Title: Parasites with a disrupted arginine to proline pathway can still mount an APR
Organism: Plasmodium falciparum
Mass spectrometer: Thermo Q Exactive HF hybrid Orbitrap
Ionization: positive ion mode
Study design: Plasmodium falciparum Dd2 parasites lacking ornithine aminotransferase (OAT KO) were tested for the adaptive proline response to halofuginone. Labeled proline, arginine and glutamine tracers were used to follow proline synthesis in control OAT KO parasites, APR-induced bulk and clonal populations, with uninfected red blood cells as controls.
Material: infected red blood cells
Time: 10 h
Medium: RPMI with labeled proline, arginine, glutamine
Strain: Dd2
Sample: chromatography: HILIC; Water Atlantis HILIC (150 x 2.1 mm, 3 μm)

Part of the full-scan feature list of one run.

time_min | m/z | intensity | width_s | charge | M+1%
0.44 | 81.045 | 1.4e6 | 1 | - | -
0.44 | 100.063 | 6.0e5 | 1 | - | -
0.44 | 99.055 | 3.9e5 | 2 | - | -
0.44 | 112.063 | 3.9e5 | 1 | - | -
0.44 | 198.185 | 3.6e6 | 2 | 1 | 14
0.44 | 100.075 | 3.0e6 | 1 | 1 | 6
0.44 | 212.074 | 2.8e6 | 2 | 1 | 10
0.44 | 196.169 | 2.6e6 | 2 | 1 | 11
0.44 | 77.038 | 2.0e6 | 1 | 1 | 7
0.44 | 161.082 | 1.1e6 | 1 | - | -
0.44 | 107.060 | 5.8e5 | 2 | - | -
0.44 | 94.052 | 5.2e5 | 1 | - | -
0.44 | 163.133 | 3.9e5 | 1 | - | -
0.44 | 170.027 | 3.7e5 | 1 | - | -
0.44 | 219.047 | 3.7e5 | 1 | 1 | 11
0.45 | 135.079 | 3.8e5 | 2 | - | -
0.47 | 100.112 | 2.2e6 | 3 | - | -
0.47 | 194.154 | 1.7e6 | 1 | 1 | 13
0.47 | 171.149 | 1.4e6 | 1 | 1 | 10
0.48 | 141.000 | 3.3e6 | 2 | - | -
0.48 | 231.116 | 2.2e6 | 2 | 1 | 11
0.48 | 279.093 | 1.6e6 | 6 | - | -
0.48 | 118.065 | 1.4e6 | 1 | 1 | 9
0.48 | 77.038 | 1.3e6 | 1 | 1 | 9
0.48 | 215.089 | 8.4e5 | 2 | - | -
0.48 | 163.133 | 9.5e5 | 5 | 1 | 10
0.48 | 212.074 | 8.9e5 | 2 | - | -
0.48 | 171.185 | 8.4e5 | 1 | - | -
0.48 | 210.058 | 4.7e5 | 1 | 1 | 19
0.49 | 124.087 | 3.6e6 | 1 | - | -
0.49 | 195.088 | 6.8e5 | 8 | - | -
0.50 | 169.170 | 9.0e5 | 1 | - | -
0.52 | 145.170 | 1.1e6 | 1 | - | -
0.52 | 194.154 | 4.3e5 | 11 | - | -
0.53 | 100.076 | 3.3e6 | 2 | - | -
0.53 | 128.143 | 2.3e6 | 3 | - | -
0.54 | 118.065 | 6.5e5 | 2 | - | -
0.54 | 103.131 | 3.2e6 | 1 | - | -
0.54 | 145.170 | 1.2e6 | 2 | - | -
0.55 | 128.143 | 2.9e6 | 1 | 1 | 9
0.55 | 118.123 | 1.8e6 | 5 | - | -
0.55 | 100.112 | 1.7e6 | 8 | - | -
0.55 | 173.201 | 1.1e6 | 3 | 1 | 12
0.55 | 169.170 | 1.1e6 | 5 | - | -
0.55 | 103.131 | 3.5e6 | 2 | - | -
0.55 | 100.076 | 2.9e6 | 2 | - | -
0.55 | 171.185 | 2.4e6 | 8 | 1 | 12
0.55 | 146.154 | 8.1e5 | 9 | - | -
0.55 | 158.027 | 1.4e6 | 2 | - | -
0.56 | 202.236 | 9.7e5 | 4 | 1 | 6
0.57 | 216.085 | 8.8e5 | 10 | - | -
0.58 | 141.000 | 6.0e5 | 1 | - | -
0.58 | 128.143 | 2.7e6 | 3 | - | -
0.58 | 118.123 | 1.6e6 | 3 | - | -
0.59 | 173.201 | 9.7e5 | 5 | - | -
0.59 | 118.065 | 5.8e5 | 2 | - | -
0.60 | 158.027 | 1.6e6 | 2 | - | -
0.60 | 141.000 | 5.4e5 | 1 | - | -
0.61 | 196.170 | 3.2e6 | 3 | - | -
0.61 | 195.088 | 6.3e5 | 1 | - | -
0.61 | 103.131 | 3.0e6 | 4 | - | -
0.62 | 100.075 | 3.2e6 | 2 | - | -
0.63 | 158.027 | 1.3e6 | 5 | - | -
0.63 | 202.236 | 6.4e5 | 9 | - | -
0.63 | 118.065 | 5.1e5 | 1 | - | -
0.63 | 100.076 | 3.1e6 | 4 | - | -
0.63 | 195.088 | 6.8e5 | 2 | - | -
0.64 | 128.143 | 2.0e6 | 3 | - | -
0.64 | 186.222 | 1.7e6 | 4 | - | -
0.66 | 163.133 | 4.2e5 | 7 | - | -
0.67 | 196.170 | 3.1e6 | 2 | - | -
0.68 | 145.170 | 9.3e5 | 1 | - | -
0.68 | 146.154 | 5.5e5 | 2 | - | -
0.68 | 100.076 | 3.0e6 | 5 | - | -
0.68 | 195.088 | 7.0e5 | 2 | - | -
0.70 | 169.170 | 4.9e5 | 1 | - | -
0.70 | 100.112 | 1.2e6 | 2 | - | -
0.71 | 145.170 | 8.5e5 | 2 | - | -
0.71 | 195.087 | 6.6e5 | 2 | - | -
0.71 | 146.154 | 5.5e5 | 5 | - | -
0.71 | 118.065 | 5.2e5 | 2 | - | -
0.71 | 158.027 | 1.3e6 | 2 | - | -
0.72 | 171.185 | 1.1e6 | 2 | - | -
0.72 | 169.170 | 4.7e5 | 5 | - | -
0.74 | 100.112 | 1.1e6 | 2 | - | -
0.74 | 158.027 | 1.5e6 | 5 | - | -
0.74 | 145.170 | 8.3e5 | 2 | - | -
0.74 | 141.000 | 4.9e5 | 2 | - | -
0.75 | 128.143 | 1.4e6 | 11 | - | -
0.77 | 141.000 | 4.5e5 | 4 | - | -
0.78 | 195.088 | 7.3e5 | 5 | - | -
0.79 | 100.112 | 1.1e6 | 1 | - | -
0.79 | 199.188 | 5.3e5 | 1 | - | -
0.79 | 100.076 | 3.1e6 | 4 | - | -
0.80 | 196.169 | 3.3e6 | 4 | - | -
0.80 | 145.170 | 7.1e5 | 2 | - | -
0.82 | 100.076 | 3.1e6 | 3 | - | -
0.82 | 118.123 | 1.0e6 | 5 | - | -
0.82 | 100.112 | 1.0e6 | 3 | - | -
0.82 | 118.065 | 5.3e5 | 3 | - | -
0.83 | 186.221 | 1.2e6 | 7 | - | -
0.83 | 173.201 | 4.8e5 | 6 | - | -
0.83 | 75.100 | 1.5e6 | 2 | - | -
0.83 | 158.027 | 1.1e6 | 2 | - | -
0.83 | 145.170 | 7.4e5 | 5 | - | -
0.84 | 100.075 | 2.7e6 | 1 | - | -
0.84 | 199.189 | 5.1e5 | 1 | 1 | 7
0.86 | 100.076 | 3.1e6 | 2 | - | -
0.86 | 100.112 | 9.7e5 | 3 | - | -
0.86 | 195.088 | 8.1e5 | 4 | - | -
0.86 | 125.090 | 5.6e5 | 5 | - | -
0.87 | 158.027 | 1.5e6 | 2 | - | -
0.87 | 216.085 | 7.5e5 | 14 | - | -
0.87 | 141.000 | 4.9e5 | 9 | - | -
0.88 | 201.232 | 2.7e6 | 4 | - | -
0.88 | 196.169 | 3.3e6 | 4 | - | -
0.89 | 125.090 | 6.1e5 | 2 | - | -
0.89 | 199.188 | 5.5e5 | 2 | - | -
0.90 | 118.123 | 9.2e5 | 2 | - | -
0.90 | 118.065 | 5.4e5 | 5 | - | -
0.90 | 100.076 | 3.0e6 | 2 | - | -
0.90 | 158.027 | 1.1e6 | 2 | - | -
0.90 | 100.112 | 8.7e5 | 2 | - | -
0.91 | 125.090 | 5.8e5 | 1 | 1 | 4
0.92 | 100.075 | 3.0e6 | 1 | - | -
0.92 | 128.143 | 1.1e6 | 7 | - | -
0.93 | 196.169 | 3.1e6 | 2 | - | -
0.93 | 103.131 | 1.7e6 | 5 | - | -
0.93 | 118.065 | 4.6e5 | 1 | - | -
0.93 | 158.027 | 1.2e6 | 3 | - | -
0.95 | 118.065 | 5.0e5 | 2 | - | -
0.96 | 100.112 | 7.8e5 | 2 | - | -
0.97 | 100.076 | 2.9e6 | 1 | - | -
0.97 | 75.100 | 1.0e6 | 4 | - | -
0.97 | 171.185 | 1.0e6 | 6 | - | -
0.97 | 195.088 | 8.9e5 | 7 | - | -
0.97 | 118.123 | 7.9e5 | 4 | - | -
0.97 | 186.221 | 1.1e6 | 6 | - | -
0.98 | 158.027 | 1.0e6 | 2 | - | -
0.99 | 196.169 | 3.2e6 | 5 | - | -
0.99 | 100.076 | 3.0e6 | 3 | - | -
0.99 | 195.088 | 8.9e5 | 1 | - | -
1.00 | 141.000 | 3.9e5 | 3 | - | -
1.00 | 118.065 | 5.1e5 | 3 | - | -
1.00 | 197.173 | 4.2e5 | 1 | 1 | 11
1.01 | 201.232 | 2.4e6 | 7 | - | -
1.01 | 199.188 | 5.5e5 | 3 | - | -
1.03 | 216.085 | 6.8e5 | 6 | - | -
1.03 | 118.065 | 5.4e5 | 2 | - | -
1.04 | 125.090 | 7.8e5 | 1 | - | -
1.04 | 145.170 | 4.7e5 | 18 | - | -
1.06 | 100.076 | 3.0e6 | 3 | - | -
1.06 | 158.027 | 9.8e5 | 1 | - | -
1.07 | 100.112 | 7.2e5 | 2 | - | -
1.07 | 216.085 | 6.8e5 | 3 | - | -
1.07 | 118.065 | 5.4e5 | 2 | - | -
1.07 | 141.000 | 4.6e5 | 4 | - | -
1.08 | 196.169 | 3.0e6 | 2 | - | -
1.09 | 100.112 | 6.9e5 | 2 | - | -
1.09 | 118.123 | 6.0e5 | 3 | - | -
1.09 | 118.065 | 4.9e5 | 1 | - | -
1.11 | 100.075 | 3.2e6 | 1 | - | -
1.11 | 201.232 | 2.5e6 | 5 | - | -
1.11 | 195.088 | 9.8e5 | 8 | - | -
1.11 | 125.090 | 9.1e5 | 5 | - | -
1.11 | 100.112 | 6.9e5 | 1 | - | -
1.12 | 100.076 | 3.2e6 | 1 | 1 | 6
1.12 | 158.027 | 1.1e6 | 1 | - | -
1.12 | 118.065 | 5.4e5 | 3 | - | -
1.13 | 125.090 | 9.0e5 | 1 | - | -
1.13 | 100.112 | 7.0e5 | 5 | - | -
1.13 | 199.188 | 5.8e5 | 8 | - | -
1.13 | 272.969 | 6.8e5 | 7 | - | -
1.14 | 141.000 | 4.4e5 | 4 | - | -
1.15 | 158.027 | 1.1e6 | 3 | - | -
1.15 | 118.123 | 5.4e5 | 4 | - | -
1.15 | 250.987 | 2.0e6 | 28 | - | -
1.15 | 341.103 | 3.9e5 | 7 | 1 | 8
1.16 | 171.185 | 1.1e6 | 10 | - | -
1.17 | 196.169 | 3.4e6 | 7 | - | -
1.17 | 128.143 | 1.2e6 | 19 | - | -
1.17 | 304.103 | 5.5e5 | 5 | - | -
1.17 | 175.084 | 4.8e5 | 2 | 1 | 6
1.18 | 199.188 | 5.7e5 | 2 | - | -
1.18 | 175.084 | 4.6e5 | 6 | - | -
1.18 | 153.077 | 3.8e5 | 3 | - | -
1.20 | 355.063 | 2.8e6 | 10 | 1 | 20
1.21 | 103.131 | 9.9e5 | 3 | - | -
1.22 | 158.027 | 1.2e6 | 2 | - | -
1.22 | 118.065 | 4.9e5 | 4 | - | -
1.22 | 199.188 | 5.6e5 | 2 | 1 | 8
1.23 | 141.000 | 4.6e5 | 4 | - | -
1.23 | 118.123 | 4.1e5 | 6 | - | -
1.24 | 196.169 | 3.5e6 | 4 | - | -
1.24 | 100.076 | 3.2e6 | 1 | - | -
1.25 | 158.027 | 1.1e6 | 4 | - | -
1.25 | 118.065 | 5.0e5 | 4 | - | -
1.25 | 201.232 | 2.3e6 | 1 | - | -
1.25 | 100.112 | 5.3e5 | 14 | - | -
1.25 | 195.088 | 1.2e6 | 10 | - | -
1.25 | 153.077 | 4.1e5 | 1 | - | -
1.26 | 216.085 | 7.2e5 | 20 | - | -
1.29 | 196.170 | 3.5e6 | 2 | - | -
1.29 | 175.084 | 4.7e5 | 5 | - | -
1.29 | 91.123 | 4.0e5 | 6 | 1 | 5
1.30 | 100.076 | 3.3e6 | 4 | 1 | 6
1.30 | 199.188 | 6.5e5 | 7 | - | -
1.31 | 196.169 | 3.4e6 | 2 | - | -
1.31 | 201.232 | 2.1e6 | 2 | - | -
1.31 | 118.065 | 5.1e5 | 2 | - | -
1.32 | 153.077 | 4.2e5 | 3 | - | -
1.32 | 196.169 | 3.5e6 | 2 | - | -
1.33 | 171.149 | 3.9e5 | 5 | - | -
1.33 | 118.065 | 4.9e5 | 1 | - | -
1.34 | 158.027 | 1.1e6 | 2 | - | -
1.34 | 103.131 | 7.5e5 | 2 | - | -
1.35 | 153.077 | 4.1e5 | 2 | - | -
1.37 | 118.065 | 4.9e5 | 2 | - | -
1.37 | 158.027 | 1.0e6 | 1 | - | -
1.37 | 141.000 | 4.4e5 | 7 | - | -
1.38 | 269.034 | 6.7e5 | 13 | 1 | 4
1.38 | 519.015 | 3.8e5 | 3 | - | -
1.39 | 100.076 | 3.3e6 | 4 | - | -
1.39 | 158.027 | 1.1e6 | 1 | - | -
1.41 | 241.003 | 4.8e5 | 4 | - | -
1.41 | 310.061 | 3.8e5 | 3 | 1 | 7
1.41 | 195.088 | 1.2e6 | 8 | - | -
1.42 | 100.076 | 3.5e6 | 2 | - | -
1.42 | 153.077 | 4.3e5 | 4 | - | -
1.44 | 186.222 | 1.1e6 | 17 | - | -
1.44 | 128.143 | 5.5e5 | 4 | - | -
1.44 | 199.188 | 6.8e5 | 7 | - | -
1.44 | 194.154 | 4.2e5 | 182 | - | -
1.47 | 118.065 | 5.2e5 | 6 | - | -
1.49 | 195.088 | 1.4e6 | 12 | - | -
1.49 | 153.077 | 4.6e5 | 3 | - | -
1.49 | 171.149 | 3.7e5 | 6 | - | -
1.50 | 100.076 | 3.5e6 | 2 | - | -
1.50 | 158.027 | 1.0e6 | 1 | - | -
1.51 | 158.027 | 1.2e6 | 1 | - | -
1.51 | 216.085 | 6.6e5 | 7 | - | -
1.51 | 199.189 | 6.5e5 | 2 | 1 | 7
1.51 | 118.065 | 5.6e5 | 5 | - | -
1.51 | 141.000 | 4.0e5 | 6 | - | -
1.52 | 74.096 | 3.2e6 | 1 | 1 | 5
1.52 | 153.077 | 4.8e5 | 2 | - | -
1.52 | 199.188 | 6.8e5 | 1 | 1 | 6
1.52 | 171.149 | 3.9e5 | 4 | - | -
1.53 | 74.096 | 3.0e6 | 1 | 1 | 5
1.54 | 74.096 | 2.9e6 | 2 | - | -
1.54 | 158.027 | 1.5e6 | 2 | - | -
1.54 | 141.000 | 4.6e5 | 2 | - | -
1.55 | 100.076 | 3.4e6 | 2 | 1 | 6
1.56 | 100.076 | 3.5e6 | 2 | 1 | 6
1.56 | 74.096 | 3.0e6 | 5 | 1 | 5
1.56 | 153.077 | 4.7e5 | 2 | - | -
1.56 | 201.232 | 8.6e5 | 2 | - | -
1.56 | 141.000 | 4.0e5 | 1 | - | -
1.57 | 153.077 | 4.2e5 | 4 | - | -
1.58 | 196.169 | 3.6e6 | 4 | 1 | 12
1.58 | 201.232 | 7.7e5 | 4 | - | -
1.58 | 158.027 | 1.1e6 | 3 | - | -
1.58 | 118.065 | 4.9e5 | 1 | - | -
1.60 | 100.075 | 3.0e6 | 3 | - | -
1.61 | 118.065 | 5.3e5 | 3 | - | -
1.64 | 100.076 | 3.0e6 | 2 | - | -
1.64 | 74.096 | 1.7e6 | 12 | - | -
1.64 | 196.170 | 3.5e6 | 2 | - | -
1.64 | 195.088 | 9.3e5 | 1 | - | -
1.64 | 118.065 | 4.9e5 | 1 | - | -
1.65 | 102.128 | 3.2e6 | 13 | - | -
1.67 | 684.201 | 6.3e5 | 3 | 1 | 59
1.68 | 610.183 | 8.2e5 | 4 | 1 | 49
1.68 | 636.555 | 1.9e6 | 4 | 1 | 42
1.68 | 660.555 | 1.4e6 | 3 | 1 | 47
1.68 | 663.453 | 9.0e5 | 4 | 1 | 51
1.68 | 658.539 | 8.2e5 | 4 | 1 | 49
1.68 | 662.572 | 7.2e5 | 3 | 1 | 46
1.68 | 686.570 | 6.3e5 | 3 | 1 | 53
1.68 | 635.543 | 5.7e5 | 4 | - | -
1.68 | 118.065 | 5.2e5 | 3 | - | -
1.68 | 341.304 | 4.2e5 | 5 | 1 | 21
1.68 | 638.571 | 1.9e6 | 3 | 1 | 46
1.68 | 339.288 | 1.4e6 | 5 | 1 | 24
1.68 | 612.555 | 7.7e5 | 3 | 1 | 42
1.68 | 640.588 | 6.3e5 | 2 | 1 | 49
1.68 | 313.273 | 6.0e5 | 8 | - | -
1.69 | 610.539 | 5.7e5 | 4 | 1 | 45
1.69 | 634.539 | 1.4e6 | 4 | - | -
1.69 | 632.524 | 5.0e5 | 4 | - | -
1.70 | 125.091 | 1.2e6 | 1 | - | -
1.70 | 536.165 | 8.6e5 | 4 | 1 | 44
1.73 | 682.361 | 1.8e6 | 5 | 1 | 37
1.73 | 149.023 | 1.5e6 | 3 | - | -
1.73 | 463.331 | 1.1e6 | 5 | 1 | 34
1.73 | 447.346 | 8.1e5 | 5 | 1 | 30
1.73 | 371.315 | 3.9e5 | 5 | 1 | 29
1.74 | 196.170 | 3.1e6 | 3 | - | -
1.74 | 409.183 | 7.0e5 | 5 | 1 | 20
1.74 | 391.283 | 1.7e6 | 5 | 1 | 25
1.75 | 171.138 | 1.2e6 | 2 | 1 | 12
1.76 | 421.284 | 9.6e5 | 5 | 1 | 36
1.76 | 100.076 | 2.8e6 | 8 | - | -
1.76 | 363.252 | 6.4e5 | 4 | 1 | 23
1.77 | 383.330 | 1.6e6 | 5 | 1 | 30
1.77 | 556.456 | 3.6e5 | 5 | 1 | 31
1.78 | 528.425 | 1.7e6 | 6 | 1 | 30
1.78 | 526.410 | 6.0e5 | 5 | 1 | 32
1.78 | 403.305 | 4.7e5 | 5 | 1 | 26
1.78 | 502.410 | 1.2e6 | 6 | 1 | 35
1.78 | 530.441 | 7.9e5 | 5 | 1 | 33
1.79 | 196.170 | 3.2e6 | 7 | - | -
1.79 | 172.115 | 1.7e6 | 7 | 1 | 11
1.79 | 149.023 | 1.8e6 | 5 | 1 | 9
1.79 | 251.046 | 7.2e5 | 3 | 1 | 14
1.79 | 279.158 | 5.5e5 | 4 | 1 | 16
1.79 | 425.304 | 4.7e5 | 4 | 1 | 32
1.81 | 163.075 | 1.1e6 | 4 | 1 | 12
1.81 | 116.053 | 4.6e5 | 5 | - | -
1.82 | 229.143 | 5.8e5 | 7 | 1 | 15
1.82 | 327.077 | 4.2e5 | 5 | 1 | 22
1.82 | 531.407 | 1.8e6 | 4 | 1 | 31
1.82 | 512.300 | 1.4e6 | 4 | 1 | 32
1.82 | 546.285 | 1.0e6 | 4 | 1 | 33
1.82 | 713.654 | 4.5e5 | 4 | 1 | 56
1.82 | 76.179 | 3.9e5 | 4 | - | -
1.83 | 478.315 | 4.2e5 | 4 | 1 | 32
1.83 | 149.060 | 5.1e5 | 4 | 1 | 10
1.84 | 149.096 | 1.4e6 | 9 | 1 | 12
1.85 | 657.592 | 2.6e6 | 3 | 1 | 48
1.85 | 447.382 | 1.1e6 | 4 | 1 | 28
1.85 | 730.680 | 8.1e5 | 4 | 1 | 48
1.85 | 683.607 | 6.0e5 | 4 | - | -
1.85 | 707.604 | 5.9e5 | 2 | 1 | 48
1.85 | 438.226 | 4.7e5 | 4 | 1 | 27
1.86 | 250.987 | 1.6e6 | 5 | - | -
1.86 | 223.988 | 1.1e6 | 5 | 1 | 7
1.86 | 270.278 | 8.8e5 | 4 | 1 | 16
1.86 | 638.571 | 7.2e5 | 2 | 1 | 39
1.86 | 612.555 | 6.5e5 | 2 | 1 | 42
1.86 | 636.555 | 5.4e5 | 3 | 1 | 35
1.86 | 376.258 | 4.7e5 | 4 | - | -
1.88 | 157.049 | 9.5e5 | 5 | 1 | 7
1.88 | 196.169 | 2.9e6 | 3 | - | -
1.88 | 393.285 | 1.1e6 | 4 | 1 | 25
1.88 | 729.649 | 5.0e5 | 3 | 1 | 50
1.89 | 277.127 | 2.8e6 | 5 | 1 | 12
1.89 | 203.091 | 1.2e6 | 3 | 1 | 8
1.89 | 449.148 | 7.7e5 | 3 | 1 | 19
1.89 | 522.237 | 4.2e5 | 3 | 1 | 28
1.90 | 77.956 | 1.2e6 | 2 | - | -
1.90 | 699.602 | 6.3e5 | 5 | 1 | 46
1.90 | 723.599 | 7.5e5 | 2 | 1 | 52
1.91 | 747.679 | 5.4e5 | 4 | - | -
1.91 | 329.149 | 4.6e5 | 3 | 1 | 23
1.91 | 704.627 | 8.4e5 | 4 | 1 | 14
1.92 | 98.984 | 1.0e6 | 4 | - | -
1.93 | 267.171 | 2.8e6 | 4 | 1 | 12
1.93 | 125.090 | 1.4e6 | 5 | - | -
1.93 | 77.956 | 1.2e6 | 3 | - | -
1.93 | 746.676 | 1.1e6 | 4 | - | -
1.93 | 650.644 | 8.3e5 | 4 | 1 | 63
1.93 | 77.957 | 7.1e5 | 3 | - | -
1.93 | 156.138 | 6.8e5 | 3 | 1 | 10
1.93 | 78.068 | 5.8e5 | 4 | - | -
1.93 | 646.612 | 2.6e6 | 3 | 1 | 45
1.93 | 630.617 | 2.1e6 | 3 | 1 | 47
1.93 | 628.601 | 1.0e6 | 3 | 1 | 46
1.93 | 622.612 | 8.4e5 | 3 | 1 | 43
1.93 | 269.164 | 6.2e5 | 3 | 1 | 20
1.93 | 174.149 | 5.9e5 | 3 | 1 | 11
1.93 | 211.109 | 5.9e5 | 4 | - | -
1.93 | 620.596 | 5.8e5 | 3 | 1 | 45
1.93 | 604.602 | 3.6e5 | 3 | 1 | 53
1.94 | 127.112 | 4.3e5 | 5 | - | -
1.94 | 178.086 | 6.7e5 | 3 | 1 | 10
1.95 | 239.164 | 6.7e5 | 5 | 1 | 15
1.95 | 401.340 | 5.7e5 | 3 | 1 | 33
1.95 | 113.096 | 5.4e5 | 3 | - | -
1.95 | 237.148 | 5.4e5 | 3 | 1 | 14
1.95 | 210.112 | 4.8e5 | 4 | - | -
1.95 | 417.335 | 4.0e5 | 3 | - | -
1.95 | 257.174 | 4.0e5 | 4 | - | -
1.96 | 119.086 | 9.2e5 | 2 | - | -
1.96 | 641.259 | 5.0e5 | 6 | 1 | 44
1.96 | 182.154 | 4.3e5 | 4 | - | -
1.96 | 274.201 | 3.9e5 | 4 | - | -
1.96 | 243.159 | 3.8e5 | 5 | - | -
1.96 | 135.080 | 1.8e6 | 1 | - | -
1.96 | 115.075 | 7.1e5 | 4 | - | -
1.97 | 158.027 | 1.4e6 | 23 | - | -
1.97 | 568.565 | 8.5e5 | 3 | 1 | 41
1.97 | 566.550 | 6.7e5 | 3 | 1 | 42
1.97 | 493.217 | 4.7e5 | 3 | 1 | 29
1.97 | 520.508 | 2.2e6 | 3 | 1 | 37
1.97 | 375.154 | 4.7e5 | 3 | - | -
1.98 | 107.085 | 1.1e6 | 1 | - | -
1.98 | 538.519 | 3.7e6 | 3 | 1 | 37
1.98 | 91.054 | 9.4e5 | 1 | - | -
1.98 | 540.535 | 5.7e5 | 3 | 1 | 39
